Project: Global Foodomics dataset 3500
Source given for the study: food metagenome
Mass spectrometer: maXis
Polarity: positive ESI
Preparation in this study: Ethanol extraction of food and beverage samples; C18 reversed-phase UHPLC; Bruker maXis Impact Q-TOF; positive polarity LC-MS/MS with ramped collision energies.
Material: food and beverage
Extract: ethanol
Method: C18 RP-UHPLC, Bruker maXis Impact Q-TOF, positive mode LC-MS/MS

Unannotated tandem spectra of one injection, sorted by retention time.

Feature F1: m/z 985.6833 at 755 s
BEGIN PEAKS
309.2787 1582
310.2802 383
981.1797 1107
981.6742 10000
982.1775 6968
982.6800 3245
983.1737 878
983.6693 1431
984.1781 687
985.6809 7007
END PEAKS

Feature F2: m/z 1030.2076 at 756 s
BEGIN PEAKS
309.2779 972
993.6713 281
994.1796 316
994.6809 337
995.1857 239
1026.2057 485
1026.7096 353
1027.1997 186
1027.6973 175
1028.1920 173
1028.6978 4907
1030.2073 10000
END PEAKS

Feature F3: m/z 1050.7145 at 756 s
BEGIN PEAKS
263.2332 67
265.2508 132
307.2634 161
309.2788 1721
310.2804 417
311.2787 64
657.4545 67
981.1729 146
981.6776 106
1015.6899 573
1016.1905 557
1016.6898 576
1017.2027 378
1017.6954 297
1018.2095 142
1018.7050 66
1046.7062 818
1047.2108 2010
1047.7142 1526
1047.9960 73
1048.2161 867
1048.7216 402
1050.7123 10000
END PEAKS

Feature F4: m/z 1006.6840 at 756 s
BEGIN PEAKS
309.2788 1719
971.6658 315
972.6682 419
1002.6827 5015
1003.1848 10000
1003.6862 6973
1004.1888 4326
1004.6918 1881
1006.6859 5483
END PEAKS

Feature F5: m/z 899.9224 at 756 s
BEGIN PEAKS
309.2785 819
719.5076 819
720.5047 501
843.4930 641
844.5086 356
856.2375 417
876.2399 477
876.5787 865
876.9095 585
896.6252 1539
897.1315 856
897.6281 5376
897.7411 417
898.1290 6406
899.9254 10000
END PEAKS

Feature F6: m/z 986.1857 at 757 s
BEGIN PEAKS
281.2484 406
283.2567 727
309.2786 2467
310.2787 555
919.6387 361
950.1436 476
951.1568 335
958.6584 388
981.6831 894
982.1744 6604
982.6840 4375
983.1722 1436
983.6761 872
984.1758 1251
984.6730 5231
986.1832 10000
END PEAKS

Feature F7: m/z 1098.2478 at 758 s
BEGIN PEAKS
1094.7373 4790
1095.2401 5991
1095.7441 10000
1096.2455 9824
1098.2473 1318
END PEAKS

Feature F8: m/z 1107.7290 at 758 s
BEGIN PEAKS
309.2777 1495
1007.6812 420
1008.1779 499
1008.7067 385
1028.6910 404
1029.2133 455
1029.7035 554
1036.6818 432
1037.7050 1300
1038.1956 1394
1038.7137 1656
1039.2180 1064
1039.7214 542
1050.7069 404
1072.7250 4043
1073.2264 6489
1073.7294 8774
1074.2336 10000
1074.7372 5713
1075.2354 3091
1075.7345 1355
1076.2406 1107
1076.7368 903
1103.7456 3743
1104.2452 8638
1104.7444 9570
1105.2495 8628
1105.7579 5146
END PEAKS

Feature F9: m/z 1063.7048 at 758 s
BEGIN PEAKS
309.2787 1061
310.2805 358
994.6849 356
1028.6971 1277
1029.1973 1403
1029.7061 2238
1030.2051 1814
1030.7101 1442
1031.2185 722
1059.7164 4031
1060.2181 9424
1060.7206 10000
1061.2247 8286
1061.7260 3838
1063.7177 684
END PEAKS

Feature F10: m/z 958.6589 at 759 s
BEGIN PEAKS
309.2772 822
310.2799 259
900.5959 207
914.9449 175
915.2706 326
955.1603 313
955.6558 867
956.1651 945
956.6618 1424
958.6597 10000
END PEAKS

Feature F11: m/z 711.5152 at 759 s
BEGIN PEAKS
643.5265 10000
644.5294 4954
645.5321 1340
708.8112 547
END PEAKS

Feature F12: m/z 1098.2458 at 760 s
BEGIN PEAKS
1029.7046 349
1030.2089 356
1094.7380 4663
1095.2401 6377
1095.7443 10000
1096.2474 9951
1098.2480 1320
END PEAKS

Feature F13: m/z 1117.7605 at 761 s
BEGIN PEAKS
309.2779 893
310.2848 178
1016.1993 148
1017.1978 136
1029.7068 262
1030.2122 312
1030.7131 190
1031.2096 186
1050.7073 480
1051.2072 516
1051.7198 1025
1052.2244 770
1052.7269 576
1053.2194 284
1053.7212 154
1054.2079 128
1073.7380 154
1074.7397 151
1081.7266 185
1082.2258 179
1082.7351 266
1083.2344 169
1113.7625 244
1114.2621 243
1115.2631 200
1115.7415 193
1116.2554 138
1117.7574 10000
END PEAKS

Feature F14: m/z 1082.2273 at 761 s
BEGIN PEAKS
283.2614 245
307.2633 238
309.2803 1796
310.2845 329
994.6896 222
1015.6891 844
1016.1880 865
1016.7015 693
1017.1960 604
1017.7072 364
1018.2076 245
1046.7051 423
1047.2090 240
1050.7141 3687
1051.2140 4201
1051.7205 6467
1052.2229 4749
1052.7220 2601
1053.2296 1317
1053.7267 508
1054.2189 355
1078.2311 307
1078.7534 325
1079.2439 277
1079.6980 261
1080.1884 272
1080.2450 233
1082.2308 10000
END PEAKS

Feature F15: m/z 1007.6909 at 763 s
BEGIN PEAKS
281.2451 90
283.2617 101
307.2624 69
308.2631 71
309.2795 746
310.2835 168
971.6622 403
972.1609 379
972.6669 401
973.1734 189
973.6932 58
1003.1900 195
1003.5200 65
1003.5983 57
1003.6877 1824
1004.1886 1716
1004.6919 898
1005.1946 263
1005.6758 305
1006.0264 56
1006.1888 297
1007.6920 10000
END PEAKS

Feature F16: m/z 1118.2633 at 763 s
BEGIN PEAKS
309.2767 770
310.2813 354
1030.2098 332
1030.7104 257
1050.7064 466
1051.2134 689
1051.7216 1317
1052.2158 1239
1052.7129 461
1053.2186 222
1082.2418 182
1082.7325 419
1083.7477 196
1116.2379 192
1116.7516 5838
1118.2579 10000
END PEAKS

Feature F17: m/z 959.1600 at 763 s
BEGIN PEAKS
309.2816 333
899.9261 144
900.2614 236
955.1643 155
955.6630 464
956.1563 536
956.6591 914
957.1611 776
959.1587 10000
END PEAKS

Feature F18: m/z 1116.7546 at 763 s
BEGIN PEAKS
307.2678 430
309.2781 1433
310.2766 396
1016.7036 318
1028.7075 329
1029.2019 549
1029.7048 744
1030.2151 891
1030.7070 417
1031.2041 441
1050.7196 1254
1051.2136 1690
1051.7211 2027
1052.2191 1778
1052.7283 650
1053.2173 331
1053.7273 305
1074.7316 334
1081.7377 571
1082.2366 472
1082.7318 394
1083.2324 347
1112.7611 1550
1113.2654 1811
1113.7595 972
1114.2557 526
1114.7639 320
1116.7522 10000
END PEAKS

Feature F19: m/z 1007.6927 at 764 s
BEGIN PEAKS
265.2547 52
281.2466 86
307.2599 154
309.2781 876
310.2805 210
311.2967 52
936.6389 98
971.6632 295
972.1699 291
972.6698 259
973.1750 187
973.6779 52
1003.1799 219
1003.6888 1610
1004.0034 71
1004.1839 1166
1004.6893 747
1005.2025 248
1005.6866 304
1006.1642 119
1007.6917 10000
END PEAKS

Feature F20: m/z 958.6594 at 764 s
BEGIN PEAKS
309.2773 593
899.9280 196
914.5957 251
915.6170 154
924.1375 164
924.6468 158
955.6600 771
956.1697 690
956.6567 813
958.6561 10000
END PEAKS

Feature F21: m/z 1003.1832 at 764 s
BEGIN PEAKS
265.2522 333
281.2448 361
283.2596 270
309.2787 2367
310.2817 470
937.6466 277
967.6615 178
971.6725 658
972.1647 914
972.6726 795
973.1685 543
973.6678 191
999.6848 744
1000.1971 761
1000.6995 633
1001.1847 392
1003.1863 10000
END PEAKS

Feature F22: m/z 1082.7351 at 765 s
BEGIN PEAKS
133.0865 226
283.2630 249
309.2794 1838
310.2835 438
980.6732 255
1003.6745 258
1015.6926 951
1016.1985 679
1016.6849 831
1017.1830 539
1017.7050 372
1046.7102 387
1047.2152 238
1047.7197 327
1050.7126 3892
1051.2112 3856
1051.7181 6986
1052.2200 6375
1052.7197 2944
1053.2290 1486
1053.7205 647
1054.2271 418
1079.2136 286
1079.7245 375
1080.2439 398
1080.7264 1295
1081.2184 1240
1082.7355 10000
END PEAKS

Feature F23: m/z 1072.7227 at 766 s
BEGIN PEAKS
307.2626 201
309.2791 1669
310.2833 245
994.6815 75
1003.1877 78
1003.6812 83
1004.1968 97
1006.6902 174
1007.1908 107
1007.6979 306
1008.1947 173
1008.6998 179
1009.1888 147
1029.1870 86
1029.6907 103
1030.2139 142
1037.7012 372
1038.2024 566
1038.7050 418
1039.2134 383
1039.7021 126
1040.2094 85
1068.7375 311
1069.2231 474
1069.7211 340
1070.2297 271
1070.7347 162
1072.7263 10000
END PEAKS

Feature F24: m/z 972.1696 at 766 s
BEGIN PEAKS
281.2458 154
309.2824 803
310.2841 140
914.6105 147
936.6405 357
937.1484 446
937.6457 332
968.1635 611
968.6630 618
969.1718 273
969.6587 392
970.1652 179
972.1676 10000
END PEAKS

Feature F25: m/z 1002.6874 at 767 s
BEGIN PEAKS
307.2591 227
309.2777 2171
310.2831 580
525.3760 187
968.1641 204
971.6633 823
972.1620 855
972.6542 464
973.1741 425
973.6814 343
998.6387 219
999.1917 187
999.6940 605
1000.1984 931
1000.6888 1000
1002.6840 10000
END PEAKS

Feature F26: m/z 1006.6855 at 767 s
BEGIN PEAKS
309.2780 1364
310.2833 393
971.6663 457
972.1625 419
972.6721 531
973.1706 457
1002.6830 3174
1003.1840 6895
1003.6854 4644
1004.1878 2372
1004.6893 1229
1006.6864 10000
END PEAKS

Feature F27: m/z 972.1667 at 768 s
BEGIN PEAKS
283.2556 159
309.2795 1122
936.6414 431
937.1428 454
937.6379 474
938.1495 301
942.1627 159
968.1661 588
968.6563 787
969.1649 498
969.6951 189
970.6605 257
972.1666 10000
END PEAKS

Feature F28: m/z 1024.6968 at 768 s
BEGIN PEAKS
307.2617 801
309.2773 5322
310.2808 1255
958.6476 296
959.1507 467
959.6611 274
960.1652 270
986.6905 415
987.1853 525
988.1810 373
993.6744 2228
994.1798 1799
994.6824 1918
995.1863 963
995.6864 563
1020.7009 544
1021.2081 978
1021.7065 1880
1021.9695 348
1022.2074 2147
1022.7084 2037
1023.0031 331
1024.6993 10000
END PEAKS

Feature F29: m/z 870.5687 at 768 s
BEGIN PEAKS
309.2800 955
310.2826 338
846.8834 426
847.2322 643
847.5659 483
867.8961 342
868.0944 312
868.5882 369
870.5724 10000
END PEAKS

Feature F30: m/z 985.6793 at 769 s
BEGIN PEAKS
151.1471 149
177.1120 176
281.2437 195
309.2781 944
310.2852 273
949.6518 487
950.1513 487
950.6649 304
951.1566 189
981.1697 442
981.6701 3989
982.1747 4304
982.6733 2091
982.9787 147
983.1899 887
983.6694 820
985.6776 10000
END PEAKS
